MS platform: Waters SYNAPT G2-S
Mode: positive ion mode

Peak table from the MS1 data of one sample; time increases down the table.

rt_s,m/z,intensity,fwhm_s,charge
437,104.001,1.8e3,129,-
438,1016.724,1.1e4,6,-
438,1017.059,7.6e3,5,-
438,962.364,6.2e3,5,3
438,1006.383,6.1e3,7,-
438,857.616,3.4e3,11,-
438,857.473,2.8e3,10,-
438,322.252,2.5e3,23,-
438,766.512,2.4e3,5,-
439,179.070,9.0e3,4,-
439,700.495,8.1e3,8,-
439,854.901,7.9e3,10,-
439,181.050,7.2e3,11,-
439,266.281,7.0e3,31,-
439,997.227,4.6e3,10,-
439,618.549,1.9e3,21,-
439,378.262,1.5e3,21,-
440,718.003,1.0e4,7,-
440,761.513,1.0e4,8,-
440,750.532,1.0e4,8,-
440,825.591,1.0e4,3,-
440,778.493,9.4e3,10,-
440,752.026,8.6e3,9,-
440,709.986,7.2e3,4,-
440,757.524,7.1e3,10,-
440,713.979,6.9e3,5,-
440,746.153,6.4e3,5,-
440,748.285,5.8e3,8,-
440,737.004,5.7e3,5,-
440,854.758,4.8e3,12,-
440,871.212,2.8e3,4,-
440,673.475,2.6e3,8,-
440,592.527,2.6e3,21,-
442,855.044,1.1e4,10,-
442,657.496,7.1e3,4,-
442,652.539,6.7e3,4,-
442,748.160,5.6e3,6,2
442,748.532,5.5e3,10,-
442,710.235,3.6e3,6,-
442,163.151,2.8e3,32,-
442,238.084,1.8e3,32,-
443,855.473,7.9e3,14,-
443,871.353,4.5e3,4,-
443,857.848,3.0e3,4,-
443,857.761,2.9e3,11,3
444,997.724,1.1e4,8,-
444,321.249,9.9e3,41,-
444,997.561,9.4e3,14,3
444,855.330,8.7e3,11,-
444,998.061,6.4e3,9,-
444,855.616,4.5e3,15,-
444,354.234,4.4e3,25,-
444,619.448,4.1e3,5,3
444,430.338,3.0e3,8,-
444,149.133,2.7e3,36,-
444,283.292,2.5e3,34,-
444,852.757,2.4e3,7,-
444,109.095,2.3e3,41,-
445,884.620,1.0e4,5,-
445,884.823,8.0e3,5,-
445,135.042,6.6e3,4,-
445,884.421,6.4e3,8,-
445,971.883,5.5e3,7,-
445,885.022,5.3e3,6,-
445,857.089,4.9e3,6,2
445,397.247,4.9e3,39,-
445,823.704,4.8e3,8,-
445,339.226,3.3e3,17,-
445,741.726,3.2e3,5,-
445,821.588,2.8e3,8,3
445,252.102,2.2e3,31,-
445,563.496,2.0e3,14,-
445,177.133,1.8e3,60,-
446,833.034,6.8e3,6,-
446,881.018,6.7e3,7,-
446,881.221,6.4e3,5,-
446,734.507,5.8e3,6,-
446,971.711,4.6e3,7,3
446,734.340,4.3e3,6,3
446,881.418,4.2e3,5,-
446,852.610,4.0e3,12,-
446,737.344,4.0e3,7,-
446,880.616,3.5e3,4,-
446,821.700,2.5e3,7,-
446,741.323,2.4e3,6,-
446,177.169,2.0e3,25,-
447,942.945,1.1e4,7,-
447,1036.954,8.0e3,6,-
447,833.176,6.1e3,5,-
447,823.813,5.8e3,9,-
447,833.461,5.5e3,8,-
447,833.319,5.1e3,5,-
447,880.817,5.1e3,4,-
447,984.717,4.3e3,6,-
447,833.607,4.2e3,6,-
447,821.813,4.2e3,6,-
447,854.832,4.2e3,7,-
447,927.045,4.0e3,7,-
447,741.825,3.7e3,4,-
447,881.620,3.3e3,5,-
